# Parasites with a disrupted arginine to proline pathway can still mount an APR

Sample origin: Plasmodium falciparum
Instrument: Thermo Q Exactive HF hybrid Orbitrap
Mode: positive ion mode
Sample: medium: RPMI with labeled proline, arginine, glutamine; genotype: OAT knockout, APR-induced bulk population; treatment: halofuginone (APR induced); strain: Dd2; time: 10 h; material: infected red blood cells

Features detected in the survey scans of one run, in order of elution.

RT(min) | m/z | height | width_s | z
5.50 | 284.098 | 1.0e6 | 5 | -
5.51 | 296.045 | 7.2e5 | 7 | -
5.51 | 195.088 | 1.0e6 | 11 | -
5.51 | 172.133 | 9.9e5 | 5 | 1
5.51 | 158.027 | 1.7e6 | 4 | -
5.51 | 141.000 | 6.3e5 | 17 | -
5.53 | 195.088 | 9.1e5 | 1 | -
5.54 | 152.057 | 2.5e6 | 1 | -
5.55 | 100.076 | 2.7e6 | 2 | -
5.55 | 124.087 | 3.8e6 | 4 | -
5.55 | 198.185 | 3.8e6 | 2 | -
5.55 | 776.557 | 2.3e6 | 3 | -
5.55 | 147.040 | 1.3e6 | 2 | 1
5.55 | 186.222 | 9.5e5 | 9 | -
5.55 | 195.088 | 8.8e5 | 3 | -
5.55 | 774.541 | 8.7e5 | 3 | 1
5.55 | 89.035 | 4.8e5 | 2 | -
5.56 | 158.027 | 1.7e6 | 4 | -
5.56 | 196.170 | 2.8e6 | 4 | -
5.56 | 100.076 | 2.6e6 | 3 | -
5.56 | 777.561 | 1.1e6 | 3 | -
5.57 | 780.589 | 3.4e6 | 3 | 1
5.58 | 778.573 | 3.2e6 | 3 | 1
5.58 | 141.000 | 6.6e5 | 1 | -
5.58 | 748.526 | 1.3e6 | 3 | 1
5.58 | 172.133 | 7.7e5 | 5 | -
5.58 | 102.128 | 5.2e5 | 4 | -
5.59 | 198.185 | 3.8e6 | 2 | -
5.60 | 724.526 | 3.3e6 | 3 | 1
5.60 | 153.060 | 1.3e6 | 3 | 1
5.60 | 216.085 | 9.9e5 | 2 | -
5.60 | 790.536 | 8.6e5 | 4 | 1
5.60 | 196.170 | 2.5e6 | 4 | -
5.61 | 198.185 | 3.5e6 | 2 | -
5.61 | 124.087 | 3.1e6 | 3 | -
5.61 | 153.054 | 4.7e5 | 4 | 1
5.61 | 100.076 | 2.5e6 | 2 | -
5.61 | 344.227 | 6.5e5 | 6 | 1
5.62 | 794.568 | 2.1e6 | 3 | 1
5.62 | 792.552 | 1.9e6 | 4 | 1
5.62 | 796.585 | 5.5e5 | 3 | 1
5.62 | 158.027 | 1.4e6 | 1 | -
5.62 | 174.039 | 6.6e5 | 2 | -
5.63 | 100.076 | 2.4e6 | 1 | -
5.63 | 153.060 | 1.0e6 | 2 | -
5.64 | 728.558 | 4.6e5 | 3 | 1
5.64 | 198.185 | 3.5e6 | 3 | -
5.64 | 216.085 | 7.4e5 | 2 | -
5.64 | 754.537 | 5.4e5 | 3 | 1
5.64 | 730.574 | 4.5e5 | 3 | 1
5.64 | 762.505 | 4.4e5 | 3 | 1
5.65 | 136.062 | 8.4e5 | 1 | -
5.65 | 726.543 | 5.0e5 | 3 | 1
5.65 | 771.572 | 4.7e5 | 3 | -
5.66 | 702.542 | 6.2e5 | 3 | 1
5.67 | 196.170 | 2.3e6 | 2 | -
5.67 | 100.076 | 2.3e6 | 4 | -
5.68 | 158.027 | 1.8e6 | 3 | -
5.68 | 141.000 | 5.9e5 | 3 | -
5.69 | 136.062 | 1.3e6 | 2 | 1
5.69 | 82.726 | 4.0e5 | 3 | -
5.70 | 172.133 | 6.3e5 | 3 | -
5.70 | 79.836 | 5.7e5 | 2 | -
5.70 | 732.553 | 1.2e6 | 4 | 1
5.70 | 730.537 | 8.4e5 | 4 | 1
5.71 | 216.085 | 8.0e5 | 4 | -
5.71 | 118.065 | 5.4e5 | 2 | -
5.71 | 100.076 | 2.1e6 | 2 | -
5.72 | 326.377 | 5.0e5 | 4 | 1
5.72 | 79.612 | 4.3e5 | 4 | -
5.72 | 196.170 | 2.2e6 | 3 | -
5.72 | 79.836 | 6.8e5 | 3 | -
5.73 | 577.518 | 4.6e5 | 4 | 1
5.73 | 79.837 | 4.1e5 | 3 | -
5.74 | 704.521 | 2.0e6 | 3 | 1
5.74 | 702.506 | 4.9e5 | 3 | 1
5.75 | 172.133 | 6.2e5 | 3 | -
5.75 | 100.076 | 2.3e6 | 2 | -
5.76 | 688.490 | 1.2e6 | 4 | 1
5.77 | 100.076 | 2.4e6 | 2 | -
5.77 | 686.474 | 6.8e5 | 3 | 1
5.78 | 198.185 | 3.5e6 | 7 | -
5.78 | 368.424 | 1.8e6 | 5 | 1
5.78 | 339.289 | 1.7e6 | 3 | 1
5.78 | 692.521 | 4.1e5 | 3 | 1
5.78 | 662.475 | 7.9e5 | 3 | 1
5.79 | 196.170 | 2.5e6 | 4 | -
5.79 | 100.076 | 2.4e6 | 1 | -
5.79 | 332.331 | 1.6e6 | 3 | 1
5.80 | 158.027 | 1.5e6 | 8 | -
5.80 | 216.085 | 8.4e5 | 6 | -
5.81 | 100.076 | 2.6e6 | 1 | -
5.81 | 788.542 | 2.3e6 | 4 | 1
5.81 | 786.527 | 9.3e5 | 4 | 1
5.81 | 790.559 | 8.3e5 | 5 | 1
5.81 | 199.189 | 5.2e5 | 8 | -
5.81 | 346.310 | 4.8e5 | 4 | 1
5.81 | 358.367 | 2.3e6 | 4 | 1
5.81 | 195.088 | 8.0e5 | 5 | -
5.82 | 102.128 | 5.5e5 | 12 | -
5.83 | 124.087 | 2.7e6 | 11 | -
5.85 | 304.299 | 2.0e6 | 3 | 1
5.85 | 732.553 | 1.6e6 | 3 | 1
5.85 | 762.526 | 6.7e5 | 4 | 1
5.85 | 102.128 | 5.3e5 | 2 | -
5.85 | 186.222 | 4.0e5 | 5 | -
5.85 | 730.537 | 5.2e5 | 4 | 1
5.85 | 242.284 | 4.2e5 | 4 | 1
5.86 | 288.289 | 2.1e6 | 2 | -
5.86 | 141.000 | 5.5e5 | 8 | -
5.88 | 244.263 | 7.7e5 | 4 | 1
5.88 | 318.279 | 2.5e6 | 6 | 1
5.88 | 330.336 | 6.8e5 | 5 | 1
5.88 | 388.253 | 5.9e5 | 5 | 1
5.88 | 186.222 | 4.3e5 | 2 | -
5.88 | 302.305 | 1.5e6 | 6 | 1
5.88 | 304.284 | 4.8e5 | 17 | -
5.90 | 196.170 | 2.9e6 | 8 | -
5.90 | 124.087 | 2.7e6 | 2 | -
5.90 | 279.093 | 1.2e6 | 70 | -
5.90 | 195.088 | 8.8e5 | 6 | -
5.90 | 258.279 | 6.0e5 | 7 | -
5.90 | 186.222 | 4.2e5 | 2 | -
5.91 | 300.289 | 5.9e5 | 7 | 1
5.91 | 172.133 | 8.7e5 | 13 | -
5.91 | 195.088 | 8.7e5 | 1 | -
5.91 | 312.362 | 7.6e5 | 6 | -
5.91 | 147.040 | 4.8e5 | 2 | -
5.92 | 158.027 | 1.5e6 | 2 | -
5.92 | 112.051 | 5.2e5 | 3 | 1
5.94 | 100.076 | 2.9e6 | 10 | -
5.94 | 141.000 | 6.3e5 | 6 | -
5.94 | 196.170 | 2.9e6 | 2 | -
5.95 | 330.300 | 6.7e5 | 7 | 1
5.95 | 102.128 | 6.2e5 | 7 | -
5.96 | 202.217 | 7.9e5 | 2 | -
5.96 | 130.159 | 3.3e6 | 1 | -
5.96 | 186.222 | 2.5e6 | 1 | -
5.96 | 231.170 | 7.6e5 | 4 | -
5.96 | 349.329 | 5.1e5 | 11 | -
5.96 | 158.027 | 1.6e6 | 4 | -
5.97 | 634.407 | 5.8e5 | 4 | -
5.98 | 118.065 | 6.4e5 | 40 | -
5.98 | 196.170 | 2.9e6 | 2 | -
5.99 | 348.325 | 2.0e6 | 11 | -
5.99 | 202.217 | 7.8e5 | 4 | 1
5.99 | 272.294 | 5.9e5 | 6 | 1
5.99 | 182.190 | 5.3e5 | 4 | 1
5.99 | 217.154 | 1.6e6 | 4 | 1
5.99 | 230.248 | 9.8e5 | 6 | 1
5.99 | 284.331 | 8.8e5 | 6 | 1
6.00 | 195.088 | 8.5e5 | 1 | -
6.00 | 100.076 | 2.9e6 | 4 | -
6.02 | 608.392 | 1.3e6 | 4 | -
6.02 | 195.088 | 9.1e5 | 1 | -
6.03 | 158.027 | 1.6e6 | 3 | -
6.03 | 196.170 | 3.0e6 | 3 | -
6.03 | 188.228 | 4.7e5 | 6 | -
6.03 | 100.076 | 3.0e6 | 3 | -
6.03 | 244.263 | 1.3e6 | 2 | 1
6.03 | 320.258 | 4.4e5 | 7 | -
6.05 | 74.096 | 1.4e6 | 21 | -
6.05 | 102.128 | 6.3e5 | 3 | -
6.05 | 244.263 | 1.4e6 | 3 | 1
6.05 | 172.133 | 8.4e5 | 18 | -
6.06 | 196.170 | 2.9e6 | 1 | -
6.06 | 320.294 | 2.6e6 | 7 | 1
6.06 | 124.087 | 2.5e6 | 5 | -
6.06 | 195.088 | 8.9e5 | 5 | -
6.07 | 158.027 | 1.7e6 | 5 | -
6.07 | 746.569 | 6.6e5 | 4 | 1
6.07 | 141.000 | 5.6e5 | 1 | -
6.07 | 147.040 | 5.4e5 | 1 | -
6.08 | 768.550 | 5.7e5 | 4 | 1
6.08 | 112.051 | 3.2e6 | 1 | -
6.08 | 558.318 | 1.9e6 | 3 | 1
6.09 | 244.092 | 2.9e6 | 2 | -
6.09 | 203.139 | 2.5e6 | 2 | 1
6.10 | 100.076 | 3.0e6 | 2 | -
6.10 | 487.178 | 2.2e6 | 3 | 1
6.10 | 102.128 | 6.7e5 | 4 | -
6.10 | 196.170 | 3.0e6 | 4 | -
6.10 | 266.074 | 2.5e6 | 5 | 1
6.10 | 124.087 | 2.3e6 | 4 | -
6.10 | 556.303 | 1.2e6 | 3 | 1
6.10 | 554.287 | 6.2e5 | 3 | 1
6.12 | 216.085 | 1.0e6 | 11 | -
6.12 | 187.144 | 7.5e5 | 7 | -
6.13 | 306.242 | 6.1e5 | 7 | 1
6.13 | 432.280 | 4.5e5 | 5 | -
6.14 | 158.027 | 1.6e6 | 5 | -
6.14 | 508.303 | 9.3e5 | 3 | 1
6.16 | 196.170 | 3.0e6 | 8 | -
6.16 | 203.139 | 2.7e6 | 4 | -
6.18 | 100.076 | 2.9e6 | 5 | -
6.20 | 124.087 | 2.3e6 | 4 | -
6.20 | 195.088 | 9.0e5 | 2 | -
6.20 | 102.128 | 6.4e5 | 6 | -
6.21 | 144.982 | 5.5e5 | 2 | -
6.22 | 455.188 | 1.8e6 | 3 | 1
6.22 | 74.096 | 1.4e6 | 11 | -
6.22 | 250.080 | 1.0e6 | 5 | 1
6.22 | 228.098 | 6.6e5 | 4 | 1
6.23 | 124.087 | 2.1e6 | 2 | -
6.23 | 292.227 | 7.3e5 | 6 | 1
6.24 | 141.000 | 5.8e5 | 6 | -
6.26 | 158.027 | 1.4e6 | 2 | -
6.26 | 236.114 | 6.5e5 | 6 | -
6.27 | 144.982 | 3.1e6 | 2 | 1
6.27 | 216.085 | 8.9e5 | 2 | -
6.27 | 235.180 | 6.6e5 | 2 | -
6.28 | 130.159 | 3.3e6 | 1 | -
6.28 | 199.189 | 5.0e5 | 1 | -
6.29 | 146.980 | 1.3e6 | 1 | -
6.29 | 158.027 | 1.6e6 | 4 | -
6.29 | 235.180 | 1.0e6 | 2 | 1
6.29 | 216.085 | 9.6e5 | 20 | -
6.29 | 172.133 | 6.5e5 | 18 | -
6.30 | 100.076 | 2.9e6 | 3 | -
6.30 | 130.159 | 2.8e6 | 2 | -
6.30 | 195.088 | 8.9e5 | 6 | -
6.31 | 141.000 | 5.3e5 | 1 | -
6.31 | 124.087 | 2.1e6 | 4 | -
6.32 | 196.170 | 2.9e6 | 5 | -
6.32 | 146.980 | 9.5e5 | 6 | -
6.32 | 141.000 | 4.9e5 | 1 | -
6.32 | 127.073 | 4.5e5 | 5 | -
6.34 | 100.076 | 2.8e6 | 2 | -
6.34 | 74.096 | 1.3e6 | 1 | -
6.34 | 102.128 | 7.4e5 | 7 | -
6.35 | 124.087 | 2.1e6 | 3 | -
6.35 | 130.159 | 1.9e6 | 7 | -
6.36 | 158.027 | 1.7e6 | 3 | -
6.37 | 278.211 | 9.3e5 | 6 | 1
6.37 | 502.293 | 6.0e5 | 3 | -
6.38 | 170.081 | 5.8e5 | 10 | 1
6.38 | 236.114 | 8.9e5 | 16 | 1
6.39 | 165.113 | 4.5e5 | 3 | -
6.40 | 124.087 | 2.1e6 | 2 | -
6.40 | 102.128 | 8.0e5 | 3 | -
6.41 | 100.076 | 2.9e6 | 2 | -
6.41 | 74.096 | 1.5e6 | 9 | -
6.41 | 141.000 | 5.8e5 | 8 | -
6.42 | 144.982 | 1.3e6 | 2 | -
6.42 | 124.087 | 2.1e6 | 2 | -
6.44 | 196.170 | 3.1e6 | 9 | -
6.45 | 195.088 | 8.4e5 | 4 | -
6.45 | 143.118 | 7.6e5 | 3 | -
6.45 | 194.115 | 6.6e5 | 27 | -
6.46 | 203.053 | 1.4e6 | 5 | 1
6.48 | 143.118 | 9.2e5 | 2 | -
6.48 | 195.088 | 7.9e5 | 1 | -
6.49 | 156.138 | 8.4e5 | 4 | -
6.49 | 195.036 | 4.3e5 | 1 | -
6.50 | 124.087 | 2.4e6 | 1 | -
6.50 | 293.084 | 8.2e5 | 8 | 1
6.50 | 144.982 | 1.2e6 | 2 | -
6.51 | 143.118 | 1.1e6 | 3 | -
6.52 | 100.076 | 2.8e6 | 1 | -
6.52 | 124.087 | 2.7e6 | 2 | -
6.52 | 141.000 | 4.3e5 | 3 | -
6.52 | 158.027 | 1.5e6 | 4 | -
6.53 | 101.071 | 5.4e5 | 2 | -
6.54 | 187.225 | 1.7e6 | 2 | -
6.54 | 158.027 | 1.3e6 | 2 | -
6.54 | 130.159 | 1.2e6 | 2 | -
6.54 | 156.138 | 1.2e6 | 3 | 1
6.54 | 195.088 | 7.5e5 | 1 | -
6.54 | 198.185 | 3.9e6 | 4 | 1
6.54 | 74.096 | 1.6e6 | 2 | -
6.55 | 171.149 | 1.4e6 | 4 | -
6.56 | 156.138 | 9.8e5 | 5 | -
6.56 | 195.088 | 7.6e5 | 7 | -
6.56 | 196.170 | 2.9e6 | 2 | -
6.58 | 158.027 | 1.4e6 | 2 | -
6.59 | 144.982 | 1.0e6 | 2 | -
6.59 | 102.128 | 9.7e5 | 13 | -
6.59 | 197.173 | 4.2e5 | 69 | -
6.59 | 172.133 | 5.9e5 | 8 | -
6.59 | 118.065 | 5.4e5 | 7 | -
6.60 | 100.076 | 2.8e6 | 2 | -
6.60 | 165.113 | 1.5e6 | 13 | -
6.60 | 130.159 | 1.1e6 | 1 | -
6.60 | 264.195 | 9.4e5 | 5 | 1
6.60 | 144.982 | 1.0e6 | 2 | -
6.61 | 158.027 | 1.5e6 | 1 | -
6.61 | 141.000 | 5.1e5 | 4 | -
6.62 | 143.118 | 1.5e6 | 6 | -
6.62 | 130.159 | 1.1e6 | 5 | -
6.62 | 100.112 | 6.5e5 | 7 | 1
6.62 | 101.071 | 1.1e6 | 6 | 1
6.63 | 74.096 | 1.8e6 | 8 | 1
6.63 | 187.225 | 1.4e6 | 2 | -
6.63 | 199.189 | 5.0e5 | 2 | -
6.65 | 143.118 | 1.2e6 | 4 | 1
6.65 | 792.589 | 4.3e5 | 4 | -
6.65 | 158.027 | 1.3e6 | 3 | -
6.66 | 199.189 | 4.6e5 | 2 | -
6.67 | 766.573 | 2.3e6 | 3 | 1
6.67 | 794.604 | 8.1e5 | 6 | 1
6.67 | 140.143 | 9.9e5 | 2 | -
6.68 | 114.066 | 4.3e5 | 3 | 1
6.68 | 796.619 | 4.1e5 | 4 | 1
6.68 | 195.088 | 4.4e5 | 5 | -
6.69 | 102.128 | 1.7e6 | 4 | 1
6.69 | 216.085 | 7.0e5 | 1 | -
6.69 | 140.143 | 1.1e6 | 4 | 1
6.70 | 796.584 | 1.2e6 | 4 | 1
6.70 | 772.620 | 4.0e5 | 6 | 1
6.70 | 86.950 | 9.9e5 | 1 | -
6.70 | 87.622 | 4.9e5 | 1 | -
6.70 | 118.065 | 4.6e5 | 9 | -
6.71 | 87.398 | 5.9e5 | 1 | -
6.71 | 768.589 | 1.3e6 | 3 | 1
6.71 | 794.568 | 8.3e5 | 4 | 1
6.71 | 86.951 | 6.3e5 | 2 | -
6.71 | 87.062 | 5.2e5 | 4 | -
6.72 | 205.097 | 1.1e6 | 4 | 1
6.72 | 86.950 | 1.1e6 | 3 | -
6.72 | 188.070 | 6.7e5 | 3 | -
6.72 | 778.537 | 5.0e5 | 3 | -
6.72 | 158.027 | 1.1e6 | 6 | -
6.72 | 87.734 | 7.0e5 | 1 | -
6.73 | 87.174 | 7.6e5 | 2 | -
6.73 | 798.599 | 5.0e5 | 3 | -
6.74 | 87.622 | 2.9e6 | 3 | -
6.74 | 744.589 | 2.3e6 | 3 | 1
6.74 | 87.398 | 2.2e6 | 3 | -
6.74 | 742.573 | 1.3e6 | 3 | 1
6.74 | 87.510 | 1.1e6 | 3 | -
6.74 | 197.151 | 8.1e5 | 3 | -
6.74 | 87.511 | 6.4e5 | 3 | -
6.74 | 768.553 | 5.7e5 | 3 | 1
6.74 | 197.154 | 4.8e5 | 3 | 2
6.74 | 428.373 | 3.5e6 | 3 | 1
6.74 | 87.623 | 1.3e6 | 4 | -
6.74 | 87.399 | 1.3e6 | 4 | -
6.74 | 87.174 | 9.7e5 | 3 | -
6.74 | 87.735 | 7.6e5 | 3 | -
6.74 | 124.087 | 2.0e6 | 3 | -
6.74 | 102.128 | 1.2e6 | 2 | -
6.74 | 87.734 | 1.2e6 | 2 | -
6.74 | 196.648 | 4.9e5 | 4 | 1
6.75 | 84.508 | 2.6e6 | 1 | -
6.75 | 87.286 | 4.6e5 | 3 | -
6.76 | 730.573 | 7.8e5 | 3 | -
6.77 | 86.065 | 4.3e5 | 4 | -
6.77 | 84.619 | 2.9e6 | 2 | -
6.77 | 190.144 | 1.8e6 | 2 | 2
6.78 | 186.222 | 2.5e6 | 2 | -
6.78 | 87.623 | 5.6e5 | 2 | -
6.78 | 84.731 | 8.1e5 | 5 | -
6.79 | 84.620 | 2.6e6 | 3 | -
6.79 | 190.144 | 2.3e6 | 4 | -
6.79 | 190.146 | 1.7e6 | 3 | 2
6.79 | 190.397 | 7.8e5 | 4 | -
6.79 | 84.619 | 3.3e6 | 4 | -
6.79 | 770.567 | 1.1e6 | 4 | -
6.79 | 190.395 | 1.0e6 | 4 | -
6.80 | 84.284 | 2.0e6 | 4 | -
6.80 | 124.087 | 1.3e6 | 2 | -
6.81 | 771.571 | 5.9e5 | 5 | -
6.81 | 184.073 | 3.4e6 | 9 | 1
6.81 | 84.285 | 2.1e6 | 4 | -
6.81 | 84.732 | 9.8e5 | 4 | -
6.81 | 81.617 | 7.3e5 | 1 | -
6.81 | 189.640 | 5.7e5 | 4 | -
6.81 | 82.951 | 4.9e5 | 3 | -
6.81 | 189.643 | 4.7e5 | 4 | -
6.81 | 82.950 | 5.4e5 | 4 | -
6.81 | 761.618 | 4.5e5 | 1 | -
6.81 | 84.060 | 4.2e5 | 4 | -
6.83 | 81.505 | 7.8e5 | 4 | -
6.83 | 744.553 | 3.5e6 | 4 | 1
6.83 | 198.185 | 2.3e6 | 5 | -
6.83 | 754.535 | 1.6e6 | 6 | 1
6.83 | 81.394 | 1.4e6 | 4 | -
6.83 | 183.139 | 4.1e5 | 4 | 1
6.84 | 124.087 | 1.9e6 | 2 | -
6.84 | 81.393 | 1.9e6 | 3 | -
6.84 | 81.618 | 1.6e6 | 4 | -
6.84 | 742.536 | 8.7e5 | 4 | 1
6.84 | 81.729 | 7.6e5 | 3 | -
6.84 | 183.643 | 5.3e5 | 4 | 2
6.84 | 183.136 | 5.0e5 | 4 | 1
6.84 | 81.617 | 2.7e6 | 3 | -
6.84 | 100.075 | 2.1e6 | 4 | -
6.84 | 81.729 | 1.2e6 | 3 | -
6.84 | 183.640 | 6.6e5 | 4 | 2
6.85 | 84.508 | 2.6e6 | 1 | -
6.85 | 198.185 | 2.6e6 | 1 | -
6.85 | 158.027 | 1.1e6 | 5 | -
6.85 | 74.096 | 8.2e5 | 2 | -
6.86 | 124.087 | 2.6e6 | 1 | -
6.86 | 728.521 | 2.4e6 | 4 | 1
6.86 | 101.071 | 8.1e5 | 3 | -
6.86 | 774.563 | 8.1e5 | 6 | 1
6.86 | 196.170 | 2.2e6 | 8 | -
6.87 | 84.508 | 1.4e6 | 3 | -
6.88 | 138.128 | 8.4e5 | 1 | -
